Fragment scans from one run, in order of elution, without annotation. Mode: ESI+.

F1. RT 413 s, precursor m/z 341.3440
84.0615	999
85.0622	480
115.1184	164
241.3012	45
266.3072	41
267.3003	168
322.3342	179
323.3458	71

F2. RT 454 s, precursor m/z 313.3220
268.2639	542
313.3219	999

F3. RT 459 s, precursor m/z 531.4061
104.1072	49
184.0739	999
185.0775	370
186.0782	253

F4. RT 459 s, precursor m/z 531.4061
184.0614	999
185.0645	331
186.0745	119
512.4666	716
513.4651	407

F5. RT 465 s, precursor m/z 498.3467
184.0883	207
185.0754	92
186.1081	69
479.4191	162
480.4239	999

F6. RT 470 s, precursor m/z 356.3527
102.1312	63
161.0785	66
196.0880	105
202.0663	70
212.0658	47
229.2020	50
265.3113	118
269.2284	105
282.2181	76
284.2329	66
285.3563	147
298.2128	97
318.2924	56
320.1658	89
324.3319	77
338.3095	999
339.2783	510
356.3558	564

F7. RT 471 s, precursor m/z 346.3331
85.1196	47
93.1255	84
100.0781	43
110.1305	56
111.1058	120
121.1390	223
125.1010	43
135.1361	263
149.1419	106
163.1945	90
254.2666	571
271.3047	134
272.3268	999
286.2924	55
298.3636	158
328.3318	180

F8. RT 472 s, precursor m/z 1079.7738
104.1071	625
492.3083	999
551.3819	426

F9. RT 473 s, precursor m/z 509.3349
120.9662	529
145.9980	43
164.0085	577
195.0029	49
346.3334	999
368.3155	119
466.2923	619

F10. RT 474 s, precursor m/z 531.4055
104.1071	416
105.1103	112
184.0735	999
185.0771	250
186.0779	61
512.3926	104
531.4067	68

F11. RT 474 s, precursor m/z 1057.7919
104.1072	567
184.0738	799
511.3900	154
529.4006	999

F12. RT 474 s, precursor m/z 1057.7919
511.4518	118
528.6288	53
529.7166	999
543.4686	49
632.5313	159

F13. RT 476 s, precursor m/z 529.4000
184.0772	998
185.0494	72
512.4423	999

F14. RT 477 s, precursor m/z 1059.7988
104.1071	772
105.1104	135
184.0736	999
185.0773	233
186.0785	66
492.3061	48
511.3903	83
512.3925	105
513.3955	41
529.3998	443
530.4031	660
531.4063	422

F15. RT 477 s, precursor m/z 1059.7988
511.4110	93
512.4233	147
513.4053	70
529.4268	670
530.4344	999
531.4363	488
543.4711	62
544.5276	78
551.3372	54
632.4578	151
633.5197	244
634.5300	143

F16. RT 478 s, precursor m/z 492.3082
146.9820	219
346.3335	112
448.2803	26
492.3082	999

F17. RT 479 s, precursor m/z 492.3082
147.0015	999
281.3507	41
346.3395	959
368.3539	447
431.2931	90
434.4305	61
448.4282	486
449.4814	45
474.5526	171
475.4910	44

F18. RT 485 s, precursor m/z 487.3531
346.3923	108
347.3603	382
427.2788	42
469.3551	156
470.3398	999

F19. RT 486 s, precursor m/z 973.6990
346.3852	209
469.3809	200
487.3859	999
912.6222	55

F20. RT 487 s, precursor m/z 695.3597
184.1300	600
329.1978	288
341.3123	409
491.0294	255
505.3984	347
506.4682	601
531.4312	364
551.6686	773
552.6460	311
605.9710	515
613.2346	701
634.4125	278
638.0211	370
652.3755	551
676.5208	543
677.5611	696
678.5967	999
682.0569	390

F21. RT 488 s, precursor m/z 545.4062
104.1070	67
120.9977	45
140.8528	43
184.0726	57
271.1450	41
273.9781	151
321.0294	42
346.3336	999
426.2949	78
486.2710	61
487.3470	67
506.1744	42

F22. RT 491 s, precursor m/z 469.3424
98.0142	69
139.8395	67
155.0107	999
156.0176	132
254.2872	129
272.2973	401
311.6754	75
315.3405	349
316.8121	77
324.0810	83
346.3394	76
413.0608	141
430.8954	72
443.3052	88
452.5443	69

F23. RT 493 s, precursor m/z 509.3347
448.2898	905
466.2798	999
491.3350	151

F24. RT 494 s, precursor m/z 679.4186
301.3695	69
323.2902	56
401.2547	402
661.4226	889
662.5123	999

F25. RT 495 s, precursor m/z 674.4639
379.3318	50
489.2824	77
527.3971	102
531.3914	52
545.1770	999
583.3650	139
589.4095	59
592.2061	60
599.4954	57
600.5439	400
601.3773	414
615.6161	43
628.0082	58
639.2664	248
655.3171	51
656.9639	261
657.6616	291

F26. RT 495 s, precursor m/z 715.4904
208.2009	357
284.2812	291
295.2923	301
459.3507	417
527.3112	446
598.4237	289
613.4358	252
615.6108	247
630.5098	265
644.6342	310
652.3311	547
655.3292	341
658.3603	788
673.5621	279
679.5662	299
697.4272	929
698.5786	999
699.6195	561

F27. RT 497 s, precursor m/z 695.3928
157.0464	237
227.0097	242
435.2189	512
505.7476	254
507.3799	292
564.2748	214
579.4229	233
613.2129	999
619.3807	277
621.4327	216
623.7011	222
627.4198	284
633.6981	342
635.3780	302
639.2969	436
653.3860	253
676.5530	302
677.6807	235

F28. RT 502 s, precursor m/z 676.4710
184.0899	999
219.1764	187
256.2332	133
291.2570	178
299.2515	147
531.4618	249
532.3251	116
540.8305	124
547.4586	272
572.8433	122
591.1703	142
594.2555	330
616.4002	237
617.3843	108
618.5440	260
632.3401	114
635.6790	130
659.4086	805

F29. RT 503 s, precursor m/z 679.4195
291.2364	48
597.2186	54
621.1042	56
660.6425	53
661.6126	222
662.4883	999

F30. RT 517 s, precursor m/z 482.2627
167.9393	113
421.3009	999
465.4620	208

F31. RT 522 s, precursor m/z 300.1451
110.8676	6
173.2143	6
210.9454	6
224.2347	6
230.7646	6
242.8848	9
268.2635	22
269.2683	11
282.2435	11
282.2797	31
286.8421	6
300.1452	999

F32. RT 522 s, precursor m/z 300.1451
243.3015	48
282.3408	999
283.3411	102

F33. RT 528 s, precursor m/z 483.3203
171.0918	89
204.9732	118
222.2819	136
227.1667	321
233.2059	89
345.2159	149
352.2284	82
398.1180	98
401.2936	512
423.4018	792
425.4217	339
427.2510	131
428.2127	95
438.5225	107
439.4301	152
447.7279	136
465.3568	333
466.4230	999

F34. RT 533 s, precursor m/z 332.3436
217.1729	59
218.2407	46
227.2377	79
290.3315	121
304.6806	74
313.3174	999

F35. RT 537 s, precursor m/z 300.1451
124.1038	6
195.9420	5
205.0149	5
209.7591	6
211.8025	5
227.0052	5
268.2649	24
268.8156	6
269.9311	5
272.2943	13
272.7349	6
282.2783	16
300.1454	999

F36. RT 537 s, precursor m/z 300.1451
123.1479	47
239.2070	42
268.2821	373
282.2712	999
283.3070	440

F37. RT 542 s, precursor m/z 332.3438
247.0968	115
313.3512	999
314.3839	288

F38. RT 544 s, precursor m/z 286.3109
268.2639	310
286.3106	999

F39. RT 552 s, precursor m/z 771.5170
363.1034	200
364.1500	164
529.2974	854
530.2201	999
580.7787	327
585.4636	136
586.5771	257
642.4601	520
686.3599	151
687.2867	133
711.2421	204
712.7761	263
713.5848	120
736.7878	149
743.2130	139
753.3906	122
754.9306	171
771.5153	317

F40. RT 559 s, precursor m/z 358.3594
88.1214	115
89.0233	54
106.1044	54
145.1801	254
222.0923	40
294.3371	56
314.3882	40
339.4198	999
341.2955	93

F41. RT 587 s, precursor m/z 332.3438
87.0790	240
88.1154	130
91.0360	545
105.1279	334
119.1505	505
122.9768	92
132.1270	394
164.1921	649
165.1835	476
173.0884	291
190.0583	161
247.1516	452
250.1309	999
255.0245	622
256.1558	274
268.2671	417
270.7028	472
290.9652	637

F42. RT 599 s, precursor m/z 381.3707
150.8410	976
195.2178	999
285.0974	951

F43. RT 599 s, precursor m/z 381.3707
289.3557	59
321.1930	79
322.1655	45
323.2424	102
345.6503	106
363.2818	356
364.3126	999

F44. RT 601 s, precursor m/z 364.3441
253.2945	79
254.2886	230
271.3099	215
272.3004	999
290.2826	622
345.3528	168
346.3349	538

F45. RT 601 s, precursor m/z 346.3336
81.0395	41
111.1275	54
121.0756	99
135.1278	84
149.1601	59
150.1743	43
253.3120	142
254.2950	374
271.3334	271
272.3106	999
290.2740	137

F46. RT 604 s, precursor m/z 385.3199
324.3265	826
385.3197	999

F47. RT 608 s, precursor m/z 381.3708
100.0068	999
110.8786	605
122.0406	706
141.0567	647
175.0210	725
187.1041	614
188.1568	720
223.0088	679
260.0972	680
268.2071	680
365.8803	715

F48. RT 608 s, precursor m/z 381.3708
151.1500	66
167.1908	77
186.0194	88
223.1849	83
261.2249	49
293.1472	54
311.2675	53
321.9169	62
323.2268	126
337.1612	161
346.3925	322
363.4066	999
364.4392	521

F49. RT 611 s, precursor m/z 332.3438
88.1037	91
88.9928	52
105.0027	48
240.2943	285
242.2571	185
261.2708	85
264.9458	66
313.3655	999
314.3759	729
315.3248	156

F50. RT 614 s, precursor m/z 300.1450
92.0574	6
199.9643	6
268.2635	18
296.6928	8
300.1447	999

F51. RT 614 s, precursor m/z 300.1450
132.1530	103
184.0913	153
189.0911	54
241.2028	193
255.9857	117
258.2761	160
270.3114	101
281.3294	304
283.3456	999
283.9595	174

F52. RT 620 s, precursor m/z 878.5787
527.3359	505
577.5500	119
605.6015	85
637.1523	487
675.4590	133
691.6304	142
692.6611	218
693.3513	870
731.4974	866
747.2397	150
748.6998	841
749.4687	999
787.6742	200
805.3887	179
818.5077	88
843.5063	75
860.5880	81
861.6649	94

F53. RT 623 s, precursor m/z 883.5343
575.4973	100
576.4185	59
583.4244	74
605.3726	999
606.5025	147
631.5684	43
639.5794	143
661.4139	396
662.4628	182
798.4692	90
801.2536	129
824.3929	43
867.7818	46

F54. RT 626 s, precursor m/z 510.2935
104.1070	94
167.9797	514
449.2403	999
467.2538	49
510.2924	899

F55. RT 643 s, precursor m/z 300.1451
175.9553	6
182.0887	6
226.7856	7
268.2626	23
282.2809	8
284.1922	7
300.1450	999

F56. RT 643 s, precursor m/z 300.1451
114.0998	117
119.9927	92
158.1708	69
168.1855	89
200.1812	41
226.2653	129
258.2669	217
282.3542	999
283.3054	831

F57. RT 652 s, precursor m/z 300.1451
143.9128	9
147.8396	5
222.9815	5
268.2634	11
300.1452	999

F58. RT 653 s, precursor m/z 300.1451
74.0212	91
128.9917	63
138.1167	109
152.1226	69
200.2095	337
212.2507	88
226.2773	169
235.8359	183
240.1950	169
241.1295	369
242.2986	207
255.0285	240
268.1587	259
269.2418	56
273.2878	169
281.0835	321
282.3229	999
283.1990	712

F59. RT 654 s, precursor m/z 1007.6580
311.2335	425
701.3132	223
723.6466	218
769.5162	149
819.5818	257
831.8096	121
889.9650	238
921.7849	306
923.0529	339
925.5076	808
930.6624	246
933.6687	268
939.6894	125
947.3892	266
949.3736	587
959.9479	321
963.3036	999
984.7208	271

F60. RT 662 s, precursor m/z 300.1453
103.8870	5
153.8191	6
160.8182	6
268.2625	9
270.7211	5
300.1450	999

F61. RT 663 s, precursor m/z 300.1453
88.0772	129
138.0750	60
198.0290	195
229.2841	79
241.0182	116
258.2560	69
265.1920	153
280.3069	41
281.2769	79
282.2687	999
283.2721	497

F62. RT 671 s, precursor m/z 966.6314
309.3687	588
579.4515	184
627.7227	364
660.4116	232
687.5141	494
694.7607	266
783.6114	485
837.5577	307
841.3443	169
859.1281	330
881.2438	285
893.6122	999
899.2811	485
906.7004	542
908.5615	798
922.5156	241
928.4839	294
949.6656	936

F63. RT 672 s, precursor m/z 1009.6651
545.1588	168
703.0834	339
796.8661	508
837.9496	293
839.6394	479
846.1379	255
893.4020	433
894.6115	438
895.6003	253
924.3647	224
927.2756	682
941.7908	515
949.2277	532
951.5039	999
965.5460	116
991.6689	149
992.6496	148
1009.6761	448

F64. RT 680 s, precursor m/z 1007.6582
386.3810	482
407.3099	999
545.2569	642
647.2640	984
691.5277	253
853.2041	654
865.1791	191
890.1224	53
925.3168	745
939.4788	350
944.9472	460
947.6575	538
989.7484	934

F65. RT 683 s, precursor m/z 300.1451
94.9879	66
120.9751	117
174.8831	163
177.9680	108
199.1879	167
200.2169	121
202.1942	214
214.8906	147
227.2068	126
229.2004	258
239.2400	290
253.2207	55
268.3211	999
272.3253	116
283.3351	957

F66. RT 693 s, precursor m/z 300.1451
83.9997	62
106.0370	169
122.9575	46
129.1240	167
169.0430	74
217.1418	92
218.0888	198
241.1174	164
253.1566	92
263.2357	63
265.1476	79
271.8183	51
282.1872	999
283.2417	944

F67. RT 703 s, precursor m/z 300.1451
106.1322	73
165.1510	45
194.1617	55
241.1963	41
242.8279	56
243.9157	122
258.1851	83
265.2515	66
267.1920	49
268.3163	839
281.3269	214
282.3023	999

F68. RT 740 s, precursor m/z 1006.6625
471.2473	64
599.3367	284
653.2333	199
675.4188	61
691.2784	92
708.4415	144
709.4202	550
731.4896	323
747.3795	201
763.3903	88
764.8373	839
765.4767	999
803.5251	218
819.0436	64
820.1379	139
821.2245	923
877.2192	61
921.6360	68

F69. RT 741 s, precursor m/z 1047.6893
499.0923	321
550.3662	472
575.7702	509
643.4985	201
652.3855	217
655.1129	467
679.5878	455
905.1271	999
914.6952	629
949.2888	624
957.4669	203
963.1891	367
973.4529	455
979.1542	407
987.6861	460
1011.6189	315
1012.3589	410
1029.4679	383

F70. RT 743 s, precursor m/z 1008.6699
599.2245	141
601.4438	295
654.4113	154
655.2438	162
710.1811	771
711.0558	200
733.4845	204
749.3905	199
765.4995	739
766.3611	574
767.3438	999
804.5071	159
805.5037	209
821.5223	448
822.6281	602
823.5314	535
926.1483	192
951.0667	125

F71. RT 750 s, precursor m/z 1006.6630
473.1616	71
581.3552	86
599.3240	264
619.4809	99
653.2198	140
670.3389	94
691.4194	496
708.5640	270
709.2069	484
731.5073	202
747.4420	295
765.1735	999
765.8314	104
820.1938	277
821.3227	943
920.8661	69
962.7133	97
977.0308	78

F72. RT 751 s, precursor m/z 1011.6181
627.2468	45
703.5261	59
710.4374	57
733.4954	999
734.5741	76
747.2191	44
783.5655	45
793.6044	40
899.6066	351
908.5464	48
920.8074	89
921.6835	460
922.5535	88
926.2906	48
928.7056	62
929.4103	104

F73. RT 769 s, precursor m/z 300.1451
82.0966	54
137.0500	69
179.1736	94
186.1310	50
198.1777	235
215.2101	336
240.2822	539
241.2112	362
242.8551	312
252.1689	45
255.2891	124
258.9577	57
268.3035	752
271.3164	174
282.3014	999

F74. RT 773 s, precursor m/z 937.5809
259.1684	57
629.4847	143
637.4612	676
659.4197	999
660.2220	66
661.4601	155
895.5585	40

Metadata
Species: Homo sapiens
Instrument: LTQ Orbitrap Velos
Sample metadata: strain: HEK293T; time: 48 h; material: cells
Dataset: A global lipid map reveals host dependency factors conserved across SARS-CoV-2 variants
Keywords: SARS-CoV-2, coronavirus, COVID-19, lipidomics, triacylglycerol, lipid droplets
